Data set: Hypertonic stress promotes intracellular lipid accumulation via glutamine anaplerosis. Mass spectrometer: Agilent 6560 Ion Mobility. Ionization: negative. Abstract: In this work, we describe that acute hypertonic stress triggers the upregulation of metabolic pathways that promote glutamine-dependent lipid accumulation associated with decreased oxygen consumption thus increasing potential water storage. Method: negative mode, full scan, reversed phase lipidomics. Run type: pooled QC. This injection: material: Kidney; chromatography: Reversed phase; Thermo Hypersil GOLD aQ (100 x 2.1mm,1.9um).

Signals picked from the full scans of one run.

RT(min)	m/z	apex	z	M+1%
12.23	593.4083	1.2e4	-	-
12.23	565.5517	1.0e4	-	-
12.23	629.0303	9.9e3	-	-
12.23	583.0308	9.0e3	-	-
12.23	459.0149	8.8e3	-	-
12.23	579.0251	8.7e3	-	-
12.23	353.0070	8.7e3	-	-
12.23	230.9871	8.5e3	-	-
12.23	875.0535	8.5e3	-	-
12.23	1635.0796	8.3e3	-	-
12.23	671.0328	7.9e3	-	-
12.23	735.6461	7.8e3	-	-
12.25	784.5165	2.0e4	-	-
12.25	593.5497	1.9e4	-	-
12.25	906.6131	1.5e4	-	-
12.25	286.9979	1.0e4	-	-
12.26	1641.0920	2.0e4	1	98
12.26	1555.0949	8.5e3	-	-
12.26	672.4956	8.4e3	-	-
12.26	775.0438	8.1e3	-	-
12.28	1565.0641	1.8e4	1	93
12.28	1667.1079	1.6e4	1	104
12.28	796.5430	7.9e3	-	-
12.30	1634.1316	1.8e4	1	98
12.30	920.5626	1.4e4	1	59
12.30	635.5449	1.3e4	1	57
12.30	691.5076	1.3e4	-	-
12.30	1543.1066	9.3e3	-	-
12.31	1591.0809	2.5e4	1	102
12.31	705.5153	1.7e4	1	48
12.31	1382.8126	9.2e3	1	81
12.31	144.9918	8.7e3	-	-
12.33	673.4833	1.3e4	-	-
12.33	768.5258	1.2e4	-	-
12.33	1520.0773	1.0e4	1	107
12.34	662.4763	1.3e4	1	41
12.34	1445.0470	9.0e3	-	-
12.34	1546.0867	8.4e3	-	-
12.36	1547.0929	1.5e4	1	81
12.36	806.4956	8.5e3	-	-
12.36	699.4991	7.9e3	-	-
12.38	731.5300	1.2e4	-	-
12.39	849.5639	1.4e4	-	-
12.41	1625.0647	8.7e3	1	88
12.43	1391.0573	1.9e4	1	92
12.43	737.5363	1.3e4	-	-
12.43	1575.0641	8.6e3	1	111
12.44	1538.1061	2.5e4	1	77
12.44	1651.0791	1.5e4	1	102
12.44	1502.1426	1.3e4	1	99
12.46	1522.0768	2.2e4	1	102
12.46	722.6166	2.1e4	1	54
12.46	850.6188	1.6e4	-	-
12.46	832.5583	1.0e4	-	-
12.46	1520.2720	9.4e3	1	96
12.48	675.5347	1.9e4	1	49
12.48	1417.0724	1.7e4	1	91
12.48	1513.0549	1.2e4	-	-
12.48	1601.0657	1.1e4	1	132
12.48	1573.1493	8.8e3	1	87
12.48	913.6321	8.1e3	-	-
12.49	1516.1844	1.9e4	1	38
12.49	1564.1170	1.7e4	1	89
12.49	1583.0544	9.7e3	-	-
12.49	848.5427	8.9e3	-	-
12.51	1567.0854	1.9e4	1	95
12.51	1462.0270	1.6e4	1	94
12.51	1475.0865	1.3e4	1	123
12.51	900.5684	9.4e3	-	-
12.53	1609.0683	1.6e4	1	116
12.53	1520.0536	1.2e4	1	138
12.53	1636.0885	9.7e3	-	-
12.54	824.5789	2.3e4	-	-
12.54	798.5590	2.0e4	-	-
12.54	1512.0943	9.5e3	-	-
12.54	585.4841	8.9e3	-	-
12.56	721.5015	1.6e4	-	-
12.56	1271.0146	1.4e4	1	87
12.56	1577.0784	1.0e4	1	68
12.56	840.5170	1.0e4	-	-
12.58	815.5048	2.1e4	-	-
12.58	522.4890	1.7e4	1	40
12.58	1420.0383	1.5e4	1	86
12.58	718.5253	1.4e4	-	-
12.58	758.5303	9.3e3	-	-
12.58	1603.0988	8.7e3	1	65
12.59	929.5358	1.4e4	1	66
12.59	1611.0860	1.3e4	-	-
12.61	661.5563	2.0e4	1	46
12.61	1653.1263	8.4e3	1	107
12.63	1540.1077	1.5e4	-	-
12.63	649.5584	1.1e4	-	-
12.63	895.5676	8.2e3	-	-
12.64	1621.1298	2.4e4	1	50
12.64	1524.0842	1.3e4	1	76
12.66	904.5739	1.5e4	1	51
12.66	1566.1171	1.4e4	1	75
12.66	726.5101	1.3e4	1	53
12.66	930.5752	8.3e3	-	-
12.68	165.0405	1.6e4	-	-
